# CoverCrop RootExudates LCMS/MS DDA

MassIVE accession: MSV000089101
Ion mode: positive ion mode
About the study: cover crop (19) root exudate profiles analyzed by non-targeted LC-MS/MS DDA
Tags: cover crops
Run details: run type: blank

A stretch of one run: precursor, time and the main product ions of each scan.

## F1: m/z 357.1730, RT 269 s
77.073 12
95.086 16
100.051 9
100.111 9
104.110 18
109.061 14
112.112 21
114.093 19
121.099 10
122.095 9
122.101 15
123.081 100
124.081 11
130.054 13
131.089 13
137.100 16
138.127 9
147.088 8
151.077 12
155.133 10
165.097 10
167.038 10
179.094 15
183.100 50
197.153 8
215.092 12
227.053 11
251.114 9
256.092 9
259.147 12
276.127 9
276.143 20
297.156 12
298.199 11
300.086 21
340.208 10

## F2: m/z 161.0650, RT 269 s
77.038 18
77.043 5
79.054 6
91.054 12
91.060 6
93.035 5
93.074 8
103.055 23
104.055 12
105.070 51
107.047 22
107.054 7
115.056 100
116.061 14
117.061 5
117.071 18
117.078 6
118.076 7
119.088 8
121.069 11
121.078 6
128.060 25
128.070 12
129.069 6
131.050 76
131.085 7
132.050 24
132.061 18
132.071 6
133.061 5
133.066 7
143.096 6
145.064 24
145.071 10
146.073 54
146.092 17

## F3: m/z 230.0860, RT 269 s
122.063 4
214.087 58
215.094 100
216.097 6

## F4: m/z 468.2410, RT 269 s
101.067 13
112.110 33
112.117 59
126.058 100
149.022 27
149.099 19
165.097 26
192.152 14
194.161 16
207.066 12
208.128 15
208.138 31
226.143 18
228.164 22
232.140 16
243.109 14
309.107 17
312.115 23
333.222 13
337.077 13
338.224 14
340.178 16
363.135 15
366.139 13
376.195 14
397.217 16
432.188 41
432.207 68
433.105 14
433.206 28
450.198 20
450.216 61
450.235 37
450.279 32
451.197 17
451.235 23

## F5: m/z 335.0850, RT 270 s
103.055 24
105.032 11
112.109 20
112.118 48
114.057 16
119.084 15
122.099 11
128.068 11
129.050 17
129.056 38
131.051 63
137.102 13
137.124 13
149.030 15
161.068 12
163.077 15
164.110 17
173.046 23
176.071 74
177.100 17
178.125 11
186.101 16
191.154 17
201.099 11
214.087 44
214.101 15
224.150 13
229.070 18
248.203 16
253.157 26
260.098 100
277.073 19
290.211 12
317.224 31
318.212 36
318.247 15

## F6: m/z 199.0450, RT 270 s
115.054 14
127.058 23
128.062 100
129.066 8
131.053 9
141.070 11
143.086 16
151.056 6
152.064 37
153.068 32
154.075 4
171.081 68
172.084 4
181.066 16
184.052 19
185.122 4

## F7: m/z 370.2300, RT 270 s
83.089 11
95.089 7
109.100 11
112.113 100
120.081 7
123.079 7
135.081 14
135.088 13
136.959 8
137.103 15
139.119 8
140.073 7
147.121 23
150.987 9
153.042 11
153.096 9
159.083 8
161.098 7
210.160 10
211.117 7
211.132 8
228.142 8
255.169 13
266.182 9
271.112 8
281.177 7
284.215 13
286.134 9
289.121 15
289.158 9
294.148 8
311.252 8
320.070 9
335.242 8
352.192 10
370.229 17

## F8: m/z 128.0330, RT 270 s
76.033 5
78.047 27
101.040 5
102.047 100
126.042 9
126.052 9

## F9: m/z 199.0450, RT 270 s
115.050 8
115.061 4
127.056 30
128.062 100
129.065 8
129.073 11
131.048 6
131.057 5
141.069 5
143.084 8
151.053 5
152.062 43
153.068 20
154.071 7
157.098 11
171.081 51
172.085 8
181.064 11
184.051 18
184.114 6
185.120 13

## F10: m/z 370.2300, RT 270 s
70.067 16
83.084 25
95.085 36
100.111 21
112.110 100
119.047 24
119.089 21
120.069 18
121.033 22
123.083 18
137.095 16
153.041 19
153.088 28
172.115 16
176.076 15
184.079 28
191.129 18
193.138 15
198.116 21
210.125 16
235.122 23
237.133 15
250.176 30
250.187 25
254.988 17
256.142 27
267.138 16
289.123 15
311.150 18
313.136 21
313.163 19
313.710 16
324.670 17
327.196 17
334.220 15
370.232 46

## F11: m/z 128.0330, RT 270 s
77.040 5
78.045 9
78.050 7
102.048 100
103.046 4
126.043 6
126.052 5

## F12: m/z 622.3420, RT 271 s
86.104 23
89.060 68
103.039 83
103.047 46
112.114 15
120.081 14
131.067 20
133.087 100
135.082 16
167.031 16
177.111 36
187.090 16
189.088 20
198.130 14
207.137 14
221.141 29
258.200 34
279.152 18
315.061 18
351.193 16
383.138 22
390.211 29
406.131 18
410.163 20
415.285 16
418.726 16
441.290 14
475.253 15
480.693 19
520.175 19
548.356 16
578.228 22
580.233 19
599.310 14
605.330 33
622.347 41

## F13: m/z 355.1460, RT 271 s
109.102 24
112.113 100
112.123 21
113.126 19
114.087 33
114.095 55
123.081 20
123.088 26
123.119 14
126.127 13
143.077 16
144.966 18
152.059 13
156.137 15
158.098 14
160.122 28
165.060 22
168.148 17
172.087 27
174.133 16
175.116 18
185.031 14
190.005 41
201.114 16
210.151 22
211.132 19
215.088 18
231.199 14
240.143 19
263.185 14
266.147 23
273.103 19
297.163 14
319.237 19
327.141 25
337.210 49

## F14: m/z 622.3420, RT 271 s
97.084 19
103.039 64
131.069 23
133.087 100
147.070 34
172.960 17
175.109 22
177.095 22
177.112 15
177.122 24
191.088 25
207.126 15
219.124 17
221.131 18
221.145 22
227.112 16
240.146 14
242.124 14
263.031 18
279.143 17
349.099 13
431.162 16
460.988 14
466.698 17
477.721 17
489.189 30
534.155 14
544.209 13
562.341 15
594.289 12
605.283 17
606.211 14
606.339 19
613.325 17
613.804 21
614.765 16

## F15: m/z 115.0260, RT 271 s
63.026 5
65.036 12
89.037 100
89.043 62

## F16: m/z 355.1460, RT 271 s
83.085 18
95.057 18
98.098 20
102.054 17
107.055 19
112.112 61
112.120 27
114.093 100
121.072 18
121.100 15
123.080 27
125.094 25
126.089 15
126.104 17
155.107 19
155.128 20
189.081 16
207.137 26
215.089 15
229.174 18
231.128 15
240.144 26
243.074 29
249.116 15
252.122 31
255.141 24
273.157 33
274.211 16
289.126 17
291.215 17
309.177 17
309.209 21
319.234 29
338.239 20
338.276 17
338.290 22

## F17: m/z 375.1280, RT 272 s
70.070 4
107.048 10
112.114 6
135.082 100
136.083 7
153.089 5
153.105 4
187.121 7
195.078 5
241.088 5
248.134 5
271.150 5
276.139 7
293.151 6
298.228 4
301.149 5
335.197 4
357.224 5

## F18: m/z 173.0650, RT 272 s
91.056 15
103.054 15
105.071 19
106.076 8
107.052 27
108.061 9
108.071 8
115.056 79
116.061 16
117.067 27
119.039 9
127.057 47
128.058 32
128.065 34
129.068 50
129.076 56
130.070 19
130.078 54
131.084 33
140.061 11
143.078 8
145.063 7
145.072 12
145.087 15
145.098 13
145.109 8
152.060 7
153.070 16
156.068 7
157.065 36
157.084 7
158.074 100
158.082 28
158.098 19
159.074 15
159.107 23

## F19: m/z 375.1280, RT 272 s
95.091 8
107.048 11
107.056 13
111.050 6
113.115 4
134.103 4
135.081 100
136.086 13
142.024 8
147.086 5
155.075 7
232.168 5
264.173 5
295.147 4
298.234 4
305.223 6
315.202 6
343.157 4

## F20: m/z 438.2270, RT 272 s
100.111 13
112.114 100
126.126 12
147.089 24
149.031 15
152.038 16
160.099 12
184.088 24
193.071 16
195.115 16
206.135 24
207.122 22
233.114 20
236.170 16
243.074 12
243.171 20
249.104 18
253.144 13
254.114 12
267.136 12
275.108 13
283.190 13
286.142 18
299.200 14
304.200 13
311.102 13
353.301 12
379.220 12
390.135 15
392.182 27
409.192 12
420.272 15
421.184 25
421.207 17
421.232 14
438.223 65

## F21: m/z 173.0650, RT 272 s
77.032 8
77.037 8
91.055 50
105.065 11
105.073 17
115.051 50
115.058 24
116.062 12
117.067 24
118.066 17
119.087 22
121.066 9
126.054 8
127.050 25
127.056 10
128.060 30
128.067 16
129.070 82
129.081 15
130.078 15
131.050 17
131.079 20
131.086 11
141.069 11
143.081 23
143.092 31
144.082 13
145.066 16
145.073 29
145.101 14
157.064 100
158.073 94
158.092 13
158.113 13
159.051 10
159.065 11

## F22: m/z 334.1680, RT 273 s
83.084 9
85.069 5
107.050 6
123.095 14
130.088 6
135.080 100
135.088 21
137.078 5
147.082 11
156.104 54
161.092 7
168.115 7
171.082 4
179.105 21
179.114 10
180.105 4
188.104 24
188.115 22
206.120 8
217.090 6
232.137 4
234.117 20
235.120 5
293.136 8
317.197 7

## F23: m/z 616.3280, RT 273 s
112.110 35
127.098 43
130.051 32
163.119 45
202.103 48
229.120 43
261.114 59
303.162 35
311.064 52
339.150 36
355.198 40
358.168 100
367.104 43
387.150 67
388.287 45
395.114 42
404.253 39
420.186 33
421.715 47
443.236 38
460.220 47
478.085 35
487.224 42
488.223 44
492.250 58
501.258 40
543.245 41
544.276 33
562.341 37
574.165 73
574.334 41
588.266 43
593.861 33
598.320 34
599.303 86
601.292 33

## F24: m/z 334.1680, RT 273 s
74.023 18
83.087 5
85.064 6
107.049 7
123.093 5
130.089 6
135.081 100
147.078 4
156.102 75
161.098 9
168.114 5
179.108 36
179.116 12
188.107 42
189.124 6
191.113 5
206.120 9
234.118 16
275.128 9
288.197 4
293.141 7
316.229 4

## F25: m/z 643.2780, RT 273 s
143.123 58
163.088 38
211.086 31
233.125 40
263.136 30
304.150 76
309.179 38
319.959 26
349.239 26
355.167 41
386.260 34
394.173 39
399.244 51
402.143 41
416.169 34
441.227 33
464.135 26
473.184 44
477.233 35
482.257 34
484.250 37
486.308 26
491.729 31
492.340 39
508.256 41
510.281 59
520.823 88
530.322 26
542.220 40
552.210 26
568.219 37
589.302 59
599.256 30
613.728 100
625.331 42
626.261 29

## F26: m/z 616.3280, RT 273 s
112.108 43
124.076 40
135.085 100
136.046 43
136.071 41
177.085 37
177.097 43
189.090 54
230.120 43
254.115 44
341.114 47
358.169 68
387.159 59
395.108 85
402.210 52
413.701 54
445.211 59
447.200 37
450.700 40
454.220 51
455.235 41
491.760 48
500.325 57
524.120 53
525.267 40
537.880 59
556.273 57
571.302 75
572.321 56
573.285 47
582.096 38
595.846 45
599.259 48
599.354 37
600.372 61
602.987 85

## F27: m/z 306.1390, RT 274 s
83.085 11
83.094 5
105.071 5
112.113 100
113.113 8
190.123 5
205.123 9
225.124 4
247.131 6
247.142 8
265.107 4
289.144 4

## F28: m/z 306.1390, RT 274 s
83.089 13
110.068 4
112.113 100
113.115 7
120.085 4
207.121 5
247.136 6

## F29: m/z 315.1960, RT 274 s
95.088 4
97.066 4
105.071 7
114.091 100
121.026 4
121.033 5
121.039 4
121.103 5
132.102 5
133.065 27
136.079 5
187.072 7
187.088 4
201.092 7
215.128 4
229.083 7
229.098 5
234.151 6
255.156 5
275.093 11

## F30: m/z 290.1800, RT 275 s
92.049 5
112.113 20
135.080 7
162.127 9
162.134 5
190.123 100
191.118 11
191.134 6
208.130 40
208.138 15
209.130 5
